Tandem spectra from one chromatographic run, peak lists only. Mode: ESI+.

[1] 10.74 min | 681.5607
m/z (Th)	I(rel)
87.0432	0.040
337.1049	0.454
338.1054	0.088
365.1359	1.000
366.1368	0.259
367.1418	0.035
551.3277	0.056
612.4517	0.035
663.4550	0.052
678.4128	0.118
678.4847	0.059
679.4125	0.043
679.4688	0.070
681.5637	0.824

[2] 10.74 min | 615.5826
m/z (Th)	I(rel)
87.0467	0.068
101.0722	0.075
203.1297	0.101
221.1469	0.054
337.1023	0.121
573.3608	0.059
574.3543	0.053
591.3265	0.045
611.8477	0.055
612.3892	0.104
612.8858	0.059
613.4269	0.066
613.5176	0.086
615.5854	1.000

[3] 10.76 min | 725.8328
m/z (Th)	I(rel)
87.0445	0.117
117.0890	0.029
186.1288	0.035
247.8306	0.031
255.1566	0.034
325.2222	0.047
496.3336	0.033
685.4418	0.156
686.4412	0.068
723.1663	0.081
723.4939	0.089
723.8464	0.140
724.1816	0.154
725.8336	1.000

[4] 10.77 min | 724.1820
m/z (Th)	I(rel)
87.0437	0.706
117.0894	0.400
175.1322	0.224
233.1759	0.319
283.2646	0.244
313.2011	0.201
409.2652	0.333
679.4589	0.303
685.4343	0.781
686.4430	0.665
720.4885	0.201
722.1826	0.258
722.4952	0.249
724.1736	1.000

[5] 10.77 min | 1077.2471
m/z (Th)	I(rel)
87.0424	0.059
99.0776	0.035
117.0891	0.030
203.1287	0.032
1047.7094	0.029
1053.2363	0.057
1073.2559	0.058
1073.7496	0.124
1074.2621	0.148
1074.6965	0.042
1074.7723	0.099
1075.2698	0.139
1075.7255	0.731
1077.2544	1.000

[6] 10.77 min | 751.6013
m/z (Th)	I(rel)
303.2165	0.045
414.9486	0.043
615.5848	0.060
706.4792	0.100
707.4648	0.050
725.5021	0.084
725.8326	0.077
726.1593	0.071
726.4972	0.074
748.1783	0.047
748.5143	0.119
749.0065	0.088
749.4865	0.059
751.6080	1.000

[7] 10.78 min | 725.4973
m/z (Th)	I(rel)
87.0443	0.048
117.0888	0.036
175.1324	0.035
215.1435	0.050
233.1709	0.029
389.2521	0.027
438.2873	0.039
685.4355	0.107
686.4397	0.051
718.5032	0.037
723.1622	0.055
723.4962	0.082
723.8461	0.113
725.4978	1.000

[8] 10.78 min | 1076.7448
m/z (Th)	I(rel)
87.0448	0.051
364.2166	0.022
563.3803	0.033
679.4633	0.030
1052.7263	0.030
1053.2214	0.030
1053.7303	0.027
1072.7980	0.028
1073.2456	0.071
1073.7390	0.088
1074.2554	0.152
1074.7665	0.100
1075.1500	0.028
1076.7408	1.000

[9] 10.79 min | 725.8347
m/z (Th)	I(rel)
87.0450	0.040
117.0916	0.045
267.1810	0.026
305.8756	0.030
344.9042	0.030
447.2953	0.030
685.4323	0.098
686.4454	0.060
722.5123	0.034
723.1601	0.033
723.4986	0.064
723.8451	0.101
724.1774	0.091
725.8333	1.000

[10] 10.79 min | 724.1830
m/z (Th)	I(rel)
87.0435	0.465
117.0911	0.358
305.8717	0.279
306.2067	0.262
389.2551	0.271
467.8150	0.299
496.3334	0.253
505.3358	0.256
679.4553	0.312
685.4415	1.000
686.4435	0.400
721.8459	0.282
722.5046	0.485
724.1803	0.740

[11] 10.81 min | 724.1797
m/z (Th)	I(rel)
87.0451	0.437
117.0909	0.377
175.1338	0.336
233.1774	0.396
325.2167	0.338
389.2505	0.379
438.2817	0.363
447.2973	0.506
505.3369	0.400
621.4263	0.340
679.4622	0.315
685.4420	0.538
686.4323	0.421
724.1754	1.000

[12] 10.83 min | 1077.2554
m/z (Th)	I(rel)
87.0433	0.028
505.3279	0.021
621.4218	0.030
679.4604	0.035
737.4944	0.030
795.5453	0.040
911.6290	0.042
1053.2180	0.021
1073.7466	0.028
1074.2743	0.087
1074.7701	0.142
1075.2595	0.077
1075.7269	0.172
1077.2504	1.000

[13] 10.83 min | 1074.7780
m/z (Th)	I(rel)
99.0798	0.153
233.1791	0.137
447.3091	0.134
448.3021	0.123
491.8163	0.123
505.3420	0.198
621.4330	0.137
737.5015	0.170
853.6037	0.182
911.6104	0.141
912.6445	0.132
1055.7220	0.125
1073.2500	0.167
1074.7709	1.000

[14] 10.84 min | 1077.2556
m/z (Th)	I(rel)
99.0836	0.018
186.1200	0.035
389.2480	0.019
563.3822	0.038
679.4673	0.029
737.5031	0.024
853.6021	0.021
1073.2561	0.022
1073.7609	0.027
1074.2594	0.088
1074.7793	0.147
1075.2804	0.091
1075.7358	0.149
1077.2522	1.000

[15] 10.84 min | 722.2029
m/z (Th)	I(rel)
99.0805	0.512
117.0901	0.994
175.1354	1.000
233.1741	0.494
302.2104	0.525
389.2555	0.612
409.2690	0.655
447.2947	0.503
496.3376	0.593
505.3358	0.863
554.8704	0.559
563.3777	0.711
685.4366	0.997
719.4929	0.546

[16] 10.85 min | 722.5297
m/z (Th)	I(rel)
81.0314	0.492
99.0814	0.639
117.0923	0.840
157.1230	0.476
175.1331	1.000
305.8713	0.498
325.2166	0.498
389.2508	0.678
438.7923	0.498
447.2900	0.694
467.3053	0.603
563.3782	0.668
679.4649	0.977
685.4291	0.772

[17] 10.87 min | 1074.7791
m/z (Th)	I(rel)
87.0434	0.223
99.0803	0.170
117.0916	0.168
206.1471	0.121
621.4075	0.112
622.4301	0.117
680.4780	0.151
698.4493	0.100
716.4720	0.093
737.4921	0.182
853.5815	0.178
911.6391	0.132
1073.2390	0.225
1074.7758	1.000

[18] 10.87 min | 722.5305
m/z (Th)	I(rel)
99.0820	0.571
117.0902	0.592
215.1445	0.680
363.9130	0.805
438.7929	0.542
447.3030	0.619
496.3317	0.803
505.3343	0.525
525.3480	0.576
563.3772	0.549
621.4161	0.963
679.4654	0.562
685.4366	1.000
718.5020	0.562

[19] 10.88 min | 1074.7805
m/z (Th)	I(rel)
99.0811	0.237
117.0931	0.427
157.1250	0.172
302.2175	0.157
447.2901	0.193
563.3829	0.315
679.4570	0.353
681.4623	0.166
737.5074	0.178
795.5406	0.178
853.5740	0.172
911.6237	0.208
1072.3148	0.264
1074.7756	1.000

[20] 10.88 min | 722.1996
m/z (Th)	I(rel)
99.0818	0.634
117.0929	0.973
305.8738	0.535
325.2198	0.576
389.2507	0.671
409.2690	0.588
438.2920	0.555
438.7865	0.664
467.3085	0.794
496.3307	1.000
505.3324	0.618
563.3752	0.613
621.4235	0.787
679.4609	0.794

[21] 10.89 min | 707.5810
m/z (Th)	I(rel)
108.0843	0.049
195.8084	0.027
337.1053	0.065
365.0848	0.035
365.1366	0.317
366.1390	0.046
704.1578	0.035
704.4743	0.060
704.5151	0.037
704.9692	0.045
705.4484	0.104
705.8095	0.076
705.9871	0.047
707.5804	1.000

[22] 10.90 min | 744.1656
m/z (Th)	I(rel)
87.0434	0.318
309.2737	0.248
545.3544	0.140
725.4933	0.764
725.8381	1.000
726.1534	0.231
726.5056	0.165
740.8663	0.113
741.0238	0.118
741.5292	0.233
741.5928	0.123
742.3965	0.143
742.5012	0.336
744.1701	0.927

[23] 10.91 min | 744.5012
m/z (Th)	I(rel)
87.0442	0.379
200.1161	0.139
229.1441	0.218
315.2062	0.179
725.4971	1.000
725.8339	0.416
726.1746	0.597
726.4980	0.181
741.2014	0.168
741.4796	0.155
741.9864	0.207
742.4937	0.237
742.8392	0.155
744.5024	0.995

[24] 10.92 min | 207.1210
m/z (Th)	I(rel)
83.0612	0.096
123.9582	0.023
124.0874	0.133
133.9589	0.021
148.0497	0.025
148.0862	0.338
149.0917	0.048
165.1142	0.769
166.0973	0.265
167.1009	0.054
207.1236	1.000

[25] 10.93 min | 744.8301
m/z (Th)	I(rel)
81.0321	0.136
87.0442	0.192
309.2864	0.198
725.4929	0.315
725.8344	0.464
726.1644	0.212
726.4946	0.202
726.8461	0.130
741.5630	0.196
742.5099	0.425
742.7979	0.153
742.8556	0.169
743.1790	0.219
744.8320	1.000

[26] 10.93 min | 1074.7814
m/z (Th)	I(rel)
81.0295	0.240
117.0912	0.149
175.1298	0.158
177.1179	0.184
215.1694	0.151
447.2952	0.177
563.3772	0.253
679.4619	0.400
795.5384	0.260
796.5523	0.158
853.5771	0.163
911.6384	0.153
969.6644	0.209
1074.7732	1.000

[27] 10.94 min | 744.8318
m/z (Th)	I(rel)
81.0306	0.066
87.0438	0.226
229.1424	0.063
725.5026	0.305
725.8294	0.448
726.1630	0.138
740.8469	0.073
741.1884	0.075
741.5236	0.080
741.9977	0.069
742.5180	0.275
742.8409	0.388
743.1870	0.331
744.8330	1.000

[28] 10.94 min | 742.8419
m/z (Th)	I(rel)
81.0321	0.214
87.0448	0.630
175.1340	0.227
337.1079	0.253
425.2230	0.205
433.3002	0.214
475.2953	0.224
725.4953	0.594
739.2642	0.208
739.5296	0.273
739.5876	0.260
740.5043	0.328
741.1865	0.243
742.8443	1.000

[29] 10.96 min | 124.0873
m/z (Th)	I(rel)
84.0409	0.013
124.0863	1.000

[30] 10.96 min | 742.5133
m/z (Th)	I(rel)
87.0435	0.776
88.0467	0.190
117.0886	0.216
258.1650	0.287
285.8569	0.201
296.1992	0.201
309.2741	0.201
337.1085	0.448
401.2347	0.187
725.4938	0.296
739.5198	0.230
739.7645	0.193
740.5980	0.187
742.5077	1.000

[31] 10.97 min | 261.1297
m/z (Th)	I(rel)
123.9408	0.022
171.9959	0.024
220.1295	0.042
221.0463	0.025
243.8791	0.018
261.1284	1.000

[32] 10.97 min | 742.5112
m/z (Th)	I(rel)
87.0429	0.797
175.1316	0.436
200.1217	0.583
229.1477	0.393
287.1834	0.270
337.1061	0.341
510.3258	0.265
641.9582	0.275
725.8249	0.474
729.4987	0.337
739.5859	0.346
740.4983	0.389
740.8704	0.337
742.5068	1.000

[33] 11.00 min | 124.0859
m/z (Th)	I(rel)
83.0599	0.015
84.0445	0.008
106.9008	0.006
108.0518	0.007
110.9455	0.006
119.9583	0.006
124.0873	1.000

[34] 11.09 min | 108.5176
m/z (Th)	I(rel)
85.0068	0.246
86.0068	0.138
87.0046	0.364
88.0060	0.390
88.9496	0.159
95.0105	0.133
96.0102	1.000
98.0109	0.492
98.9504	0.164
100.0134	0.113
104.0172	0.354
105.0137	0.287
106.0154	0.549
107.0017	0.133

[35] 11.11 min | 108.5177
m/z (Th)	I(rel)
77.9989	0.042
86.0026	0.068
87.0053	0.528
95.0122	0.233
96.0087	1.000
96.1234	0.048
97.0110	0.071
98.0019	0.051
99.0136	0.079
99.9475	0.073
104.0186	0.079
105.0159	0.088
106.0147	0.051
107.0149	0.038

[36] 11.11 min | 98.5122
m/z (Th)	I(rel)
80.9727	0.033
87.0040	0.680
88.0049	0.065
89.9416	0.022
90.9435	0.026
95.0124	0.064
96.0100	1.000
96.0952	0.025
97.0103	0.309

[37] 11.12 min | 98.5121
m/z (Th)	I(rel)
77.9995	0.039
86.0077	0.046
87.0048	0.806
88.0063	0.028
90.9476	0.075
94.9647	0.021
95.0161	0.026
96.0098	1.000
97.0111	0.391

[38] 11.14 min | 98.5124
m/z (Th)	I(rel)
77.9981	0.090
80.9737	0.030
82.0862	0.031
86.0067	0.091
87.0040	1.000
88.0042	0.092
88.9495	0.023
90.9494	0.029
91.9491	0.021
93.9481	0.028
95.0109	0.058
96.0102	0.916
96.0462	0.034
97.0088	0.227

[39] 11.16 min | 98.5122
m/z (Th)	I(rel)
80.9725	0.055
86.0059	0.075
86.9785	0.042
87.0042	1.000
87.9480	0.037
88.0035	0.043
88.0546	0.027
89.0018	0.036
89.9423	0.036
90.9471	0.095
95.0129	0.030
96.0098	0.932
97.0104	0.170

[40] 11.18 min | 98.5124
m/z (Th)	I(rel)
86.0059	0.089
87.0049	0.870
88.0057	0.043
88.9385	0.024
88.9510	0.036
90.9484	0.097
95.0072	0.043
96.0101	1.000
96.1130	0.031
97.0102	0.230

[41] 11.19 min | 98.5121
m/z (Th)	I(rel)
77.9979	0.040
80.9745	0.050
87.0049	1.000
89.0082	0.037
90.9483	0.152
95.0145	0.034
95.8995	0.046
96.0088	0.872
96.1203	0.053
97.0108	0.068

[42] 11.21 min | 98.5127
m/z (Th)	I(rel)
78.0005	0.040
86.0100	0.054
87.0040	0.815
87.9476	0.037
88.0042	0.069
88.0251	0.028
90.9490	0.123
91.0176	0.038
95.0123	0.057
96.0098	1.000
97.0096	0.239

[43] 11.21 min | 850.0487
m/z (Th)	I(rel)
149.0585	0.033
175.9914	0.052
221.9527	0.034
245.9337	0.062
319.9301	0.042
337.9440	0.032
543.9581	0.045
563.9693	0.033
655.9749	0.046
675.9822	0.095
807.9980	1.000
809.0057	0.146
810.0014	0.060
850.0524	0.335

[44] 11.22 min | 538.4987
m/z (Th)	I(rel)
133.9671	0.102
149.0633	0.150
395.9895	0.142
413.4069	0.097
415.8002	0.108
451.5069	0.108
454.9430	0.136
485.3693	0.102
497.7352	0.126
498.4922	1.000
498.7225	0.129
507.4980	0.478
512.7352	0.100
519.0074	0.197

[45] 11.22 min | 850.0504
m/z (Th)	I(rel)
245.9377	0.068
248.9176	0.030
266.9233	0.024
317.9298	0.043
431.9458	0.037
451.9440	0.030
563.9666	0.030
655.9686	0.032
675.9800	0.074
695.9821	0.039
808.0005	1.000
809.0054	0.132
810.0027	0.029
850.0443	0.382

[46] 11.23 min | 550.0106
m/z (Th)	I(rel)
115.9596	0.278
133.9700	0.357
151.9807	0.211
175.9905	0.067
247.9307	0.080
250.9149	0.071
321.9353	0.073
525.9949	0.078
526.9910	1.000
527.4993	0.291
527.9969	0.161
529.5013	0.054
537.0019	0.116
539.4944	0.068

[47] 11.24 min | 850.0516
m/z (Th)	I(rel)
243.9409	0.021
245.9358	0.037
339.9455	0.022
411.9443	0.023
451.9355	0.023
563.9701	0.035
583.9658	0.030
655.9854	0.035
675.9856	0.095
697.8340	0.022
807.9995	1.000
809.0093	0.203
809.9933	0.039
850.0479	0.199

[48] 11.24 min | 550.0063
m/z (Th)	I(rel)
115.9603	0.193
133.9693	0.269
151.9809	0.086
246.9188	0.064
247.9323	0.071
453.9438	0.053
525.9970	0.119
526.5050	0.068
526.9918	1.000
527.4927	0.150
527.9901	0.077
528.9848	0.061
536.9846	0.092
539.5139	0.059

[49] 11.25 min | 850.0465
m/z (Th)	I(rel)
245.9360	0.066
246.9103	0.029
451.9643	0.032
543.9588	0.033
563.9641	0.068
583.9675	0.044
675.9811	0.191
676.9751	0.046
732.0616	0.029
807.8773	0.039
807.9999	1.000
809.0023	0.187
810.0242	0.046
850.0505	0.218

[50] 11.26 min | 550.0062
m/z (Th)	I(rel)
115.9591	0.216
131.9771	0.045
133.9706	0.206
151.9798	0.125
166.9423	0.040
229.9197	0.047
319.9312	0.067
470.9860	0.069
526.9951	1.000
527.4936	0.315
527.9935	0.084
537.0015	0.103
537.5049	0.053
538.4952	0.072

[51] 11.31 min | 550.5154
m/z (Th)	I(rel)
115.9601	0.192
133.9695	0.286
151.9827	0.059
247.9331	0.071
470.9835	0.044
525.9905	0.125
526.9915	1.000
527.4958	0.353
527.9929	0.150
528.9980	0.046
536.9957	0.086
538.5051	0.048
539.0011	0.057
545.9451	0.045

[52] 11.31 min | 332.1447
m/z (Th)	I(rel)
105.0347	0.085
149.0602	1.000
150.0640	0.127
250.8794	0.061
268.8908	0.143
286.9027	0.065

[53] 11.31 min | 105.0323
m/z (Th)	I(rel)
75.9440	0.053
86.0603	0.059
86.9401	0.047
91.9546	0.062
95.0494	0.062
98.0126	0.129
105.0334	1.000

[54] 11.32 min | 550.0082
m/z (Th)	I(rel)
113.9638	0.074
115.9599	0.110
116.9612	0.045
133.9699	0.391
202.9606	0.039
247.9347	0.075
470.9921	0.081
525.9910	0.049
526.0092	0.054
526.9918	1.000
527.4963	0.211
527.9943	0.038
536.9972	0.065
539.5101	0.042

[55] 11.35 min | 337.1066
m/z (Th)	I(rel)
98.9826	0.027
107.0265	0.014
116.9979	0.012
189.9258	0.011
232.8455	0.012
250.8781	0.028
251.8928	0.011
254.0161	0.012
275.8742	0.013
312.8380	0.032
314.8906	0.015
330.8452	0.115
331.8493	0.021
337.1038	1.000

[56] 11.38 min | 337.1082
m/z (Th)	I(rel)
97.0972	0.016
98.9853	0.034
111.1167	0.014
250.8791	0.017
268.8950	0.016
271.0321	0.014
289.2625	0.011
290.9023	0.013
306.9494	0.013
311.0459	0.012
324.8703	0.012
330.8472	0.119
333.9964	0.013
337.1040	1.000

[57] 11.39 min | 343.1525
m/z (Th)	I(rel)
105.0321	0.296
163.0750	1.000
164.0789	0.239
268.9801	0.044
269.8577	0.047
271.8990	0.084
288.8884	0.049
293.8720	0.070
295.2660	0.046
298.3694	0.053
306.1234	0.049
312.8529	0.047
319.9824	0.047
341.0598	0.077

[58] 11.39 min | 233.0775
m/z (Th)	I(rel)
105.0324	0.354
131.9756	0.067
151.9753	0.079
170.9112	0.118
179.9732	0.098
183.0220	0.112
188.9235	0.320
206.9422	0.101
208.9576	0.073
210.9431	0.146
211.9415	0.691
215.0209	0.079
222.8614	0.070
233.0795	1.000

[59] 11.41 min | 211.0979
m/z (Th)	I(rel)
100.0486	0.066
102.9683	0.062
105.0329	0.288
118.9424	0.075
133.0809	0.066
139.9554	0.060
149.0595	1.000
169.9189	0.066
180.1150	0.097
184.8455	0.069
188.9217	0.190
192.0932	0.060
193.9302	0.115
205.9217	0.064

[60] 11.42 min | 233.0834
m/z (Th)	I(rel)
105.0326	0.574
139.0766	0.199
186.9337	0.199
188.1609	0.227
188.9202	0.596
192.9092	0.199
193.9261	0.199
197.0160	0.319
201.9214	0.333
206.9288	0.277
210.9326	0.191
211.9417	1.000
221.9620	0.220
230.9967	0.191

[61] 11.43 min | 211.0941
m/z (Th)	I(rel)
105.0351	0.389
117.9614	0.070
125.9633	0.068
149.0122	0.070
149.0271	0.085
149.0604	1.000
153.0864	0.070
160.9892	0.096
172.9566	0.135
185.9348	0.076
188.9243	0.158
193.9306	0.132
201.1025	0.090
206.9353	0.346

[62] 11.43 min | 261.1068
m/z (Th)	I(rel)
106.0401	0.126
127.0702	0.090
168.9278	0.070
172.9436	0.065
178.9698	0.056
188.9515	0.062
214.9375	0.067
215.0288	0.090
217.9821	0.087
230.9958	0.079
236.0497	0.065
247.0748	0.059
247.9087	0.079
261.1101	1.000

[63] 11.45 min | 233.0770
m/z (Th)	I(rel)
141.9651	0.082
170.9158	0.084
184.9272	0.076
188.9239	0.130
190.9656	0.095
191.9443	0.061
193.9277	0.117
209.0608	0.099
209.9392	0.102
210.9379	0.164
211.9393	0.334
215.0126	0.086
229.9252	0.087
233.0798	1.000

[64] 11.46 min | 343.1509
m/z (Th)	I(rel)
86.0325	0.042
99.0085	0.034
105.0321	0.184
106.0341	0.033
163.0739	1.000
163.1513	0.040
164.0780	0.179
235.8431	0.036
237.1517	0.049
308.8845	0.045
311.8550	0.038
318.8729	0.043
325.8957	0.036
327.8960	0.040

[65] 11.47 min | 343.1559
m/z (Th)	I(rel)
105.0323	0.217
153.0889	0.028
163.0748	1.000
163.1666	0.038
164.0783	0.145
207.0054	0.034
243.0618	0.031
248.9020	0.030
291.9613	0.030
295.8809	0.029
297.8793	0.034
311.8595	0.031
312.9007	0.031
315.8602	0.027

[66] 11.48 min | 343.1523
m/z (Th)	I(rel)
105.0332	0.268
149.0591	0.024
163.0748	1.000
164.0792	0.119
195.9774	0.025
227.9708	0.026
238.8669	0.025
287.1169	0.032
287.8656	0.031
291.9283	0.025
312.3414	0.026
318.9084	0.027
320.8805	0.032
328.3999	0.032

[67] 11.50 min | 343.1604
m/z (Th)	I(rel)
105.0318	0.272
106.0212	0.044
163.0744	1.000
164.0783	0.225
180.9361	0.049
224.8760	0.039
270.9137	0.049
272.0939	0.039
283.0272	0.046
283.0516	0.049
298.3706	0.044
322.0733	0.061
322.3549	0.042
340.8176	0.041

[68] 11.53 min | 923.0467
m/z (Th)	I(rel)
247.9334	0.296
250.9111	0.114
319.9326	0.121
321.9300	0.276
341.9378	0.088
433.9407	0.128
453.9504	0.166
545.9545	0.115
565.9647	0.423
657.9694	0.090
677.9763	0.627
678.9716	0.121
789.9891	1.000
790.9957	0.186

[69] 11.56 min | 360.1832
m/z (Th)	I(rel)
85.0306	0.035
105.0332	0.157
149.0598	0.035
163.0403	0.034
163.0743	1.000
163.1288	0.031
164.0780	0.223
165.0649	0.064
263.0693	0.033
275.1282	0.031
310.9880	0.031
313.8438	0.044
314.8519	0.035
337.8919	0.065

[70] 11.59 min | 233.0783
m/z (Th)	I(rel)
111.9633	0.057
121.1020	0.048
141.0929	0.055
149.9396	0.049
173.0833	0.059
188.9206	0.048
209.0588	0.051
211.9389	0.222
215.0207	0.069
217.1043	0.065
220.9784	0.077
228.9930	0.055
229.9484	0.057
233.0804	1.000

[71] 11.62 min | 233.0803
m/z (Th)	I(rel)
100.9953	0.045
105.0336	0.073
182.9212	0.045
188.9266	0.110
204.9824	0.048
208.9362	0.057
209.0595	0.059
210.9348	0.043
211.8972	0.046
215.0316	0.048
216.1044	0.045
229.9506	0.045
230.1140	0.062
233.0799	1.000

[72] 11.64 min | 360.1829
m/z (Th)	I(rel)
105.0328	0.226
162.9152	0.026
163.0753	1.000
164.0784	0.114
262.8902	0.054
281.8974	0.024
285.2201	0.027
298.9848	0.028
300.8924	0.027
314.8725	0.071
322.8948	0.025
332.8555	0.028
332.8853	0.054
357.1275	0.028

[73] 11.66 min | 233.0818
m/z (Th)	I(rel)
106.0383	0.031
164.9839	0.031
181.0278	0.030
188.9249	0.135
193.1785	0.048
200.9144	0.033
203.9931	0.029
205.9368	0.028
208.9230	0.042
210.9380	0.035
211.9407	0.158
217.0963	0.043
229.9432	0.036
233.0793	1.000

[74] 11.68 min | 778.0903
m/z (Th)	I(rel)
246.9170	0.083
290.8632	0.094
311.0536	0.074
426.7892	0.080
430.8300	0.094
446.7539	0.103
593.7054	0.103
600.1147	0.077
659.3394	0.083
693.9879	1.000
694.9772	0.174
696.0169	0.077
736.0408	0.122
778.0825	0.080

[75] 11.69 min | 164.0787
m/z (Th)	I(rel)
105.0339	1.000
116.9692	0.095
124.0861	0.092
135.9464	0.161
136.0925	0.076
137.0967	0.130
139.9748	0.054
141.0031	0.082
145.0247	0.095
151.0014	0.076

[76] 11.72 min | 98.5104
m/z (Th)	I(rel)
74.9510	0.124
79.0204	0.101
87.0052	0.197
90.9464	0.056
96.0106	1.000

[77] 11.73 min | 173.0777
m/z (Th)	I(rel)
84.9578	0.150
105.0317	0.095
125.9585	0.062
132.0033	0.071
136.9313	0.105
139.9646	0.069
150.0166	0.083
150.9801	0.079
151.0186	0.095
152.0306	0.074
155.9727	0.117
160.0103	0.067
160.9754	0.079
173.0779	1.000

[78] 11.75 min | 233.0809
m/z (Th)	I(rel)
105.0341	0.153
133.0577	0.044
160.9902	0.059
181.9652	0.050
190.9661	0.084
192.9776	0.053
200.0446	0.044
201.9720	0.048
211.9371	0.137
213.1185	0.048
218.0427	0.050
221.0032	0.045
229.9574	0.084
233.0786	1.000

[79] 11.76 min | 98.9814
m/z (Th)	I(rel)
87.0043	0.481
90.9478	0.020
95.0090	0.025
96.0081	0.190
97.0103	0.031
98.9836	1.000

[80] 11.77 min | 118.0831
m/z (Th)	I(rel)
76.9324	0.075
118.0856	1.000

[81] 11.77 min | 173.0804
m/z (Th)	I(rel)
95.0829	0.071
113.9630	0.074
122.0187	0.083
125.0603	0.077
132.0063	0.093
133.0071	0.099
141.9509	0.086
149.9428	0.216
150.0141	0.460
151.0101	0.080
155.1048	0.130
167.9539	0.148
169.9496	0.074
173.0768	1.000

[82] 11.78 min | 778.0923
m/z (Th)	I(rel)
115.0354	0.088
203.2349	0.111
243.9407	0.131
266.9245	0.094
317.9392	0.091
327.9805	0.118
541.9114	0.111
579.9983	0.111
607.7358	0.091
609.9245	0.104
672.3029	0.088
694.0001	1.000
694.9954	0.111
778.0918	0.350

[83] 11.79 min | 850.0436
m/z (Th)	I(rel)
245.9363	0.029
248.9115	0.029
319.9408	0.037
359.9501	0.029
543.9630	0.033
563.9769	0.041
583.9728	0.040
655.9761	0.034
675.9781	0.136
694.0010	0.043
807.8904	0.031
808.0007	1.000
809.0010	0.133
850.0484	0.353

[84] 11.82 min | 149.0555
m/z (Th)	I(rel)
95.0488	0.029
99.0009	0.010
105.0335	0.184
106.0381	0.026
108.9609	0.016
116.9325	0.009
126.9725	0.008
149.0594	1.000

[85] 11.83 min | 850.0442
m/z (Th)	I(rel)
230.9201	0.032
245.9388	0.085
299.9276	0.042
431.9420	0.031
449.9513	0.033
471.9604	0.033
543.9611	0.053
628.5339	0.033
655.9705	0.039
675.9841	0.131
676.9908	0.033
808.0017	1.000
808.9979	0.215
850.0441	0.322

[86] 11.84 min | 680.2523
m/z (Th)	I(rel)
243.0992	0.090
273.9029	0.075
296.7545	0.084
337.1049	0.364
338.1032	0.079
365.1332	1.000
366.1433	0.171
538.9202	0.071
572.9218	0.075
583.4686	0.081
597.9470	0.159
605.7426	0.083
651.5711	0.067
654.9093	0.077

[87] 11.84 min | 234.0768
m/z (Th)	I(rel)
123.0406	0.248
155.0761	0.248
163.0353	0.248
166.9973	0.327
172.9150	0.380
172.9516	0.257
181.7821	0.425
188.9274	1.000
192.9287	0.327
193.9242	0.345
210.9368	0.230
219.0379	0.345
229.9487	0.265
234.0790	0.699

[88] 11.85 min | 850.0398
m/z (Th)	I(rel)
193.9972	0.033
234.9610	0.035
246.9255	0.031
266.9250	0.040
320.9219	0.037
359.9473	0.070
563.9654	0.040
655.9810	0.043
675.9828	0.119
693.9918	0.047
808.0012	1.000
809.0052	0.191
810.0055	0.049
850.0500	0.323

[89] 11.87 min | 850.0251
m/z (Th)	I(rel)
299.9249	0.035
319.9352	0.037
411.9387	0.035
431.9391	0.048
451.9552	0.058
543.9659	0.042
563.9651	0.051
655.9664	0.054
675.9839	0.119
676.9854	0.044
807.9194	0.057
808.0052	1.000
808.9459	0.028
809.0051	0.191

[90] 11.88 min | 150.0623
m/z (Th)	I(rel)
87.0461	0.079
89.0638	0.111
95.0485	0.089
105.0339	0.952
105.9624	0.076
106.0381	0.171
111.9900	0.076
122.0203	0.174
126.9977	0.142
130.9604	0.076
133.0862	0.155
139.0047	0.092
145.0406	0.104
150.0638	1.000

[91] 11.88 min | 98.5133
m/z (Th)	I(rel)
87.0049	0.968
96.0093	1.000

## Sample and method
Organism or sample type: Homo sapiens
Instrument: maXis
This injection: material: feces
Title: Danone fermentation study
Tags: fecal, fermentation, fermented foods
MassIVE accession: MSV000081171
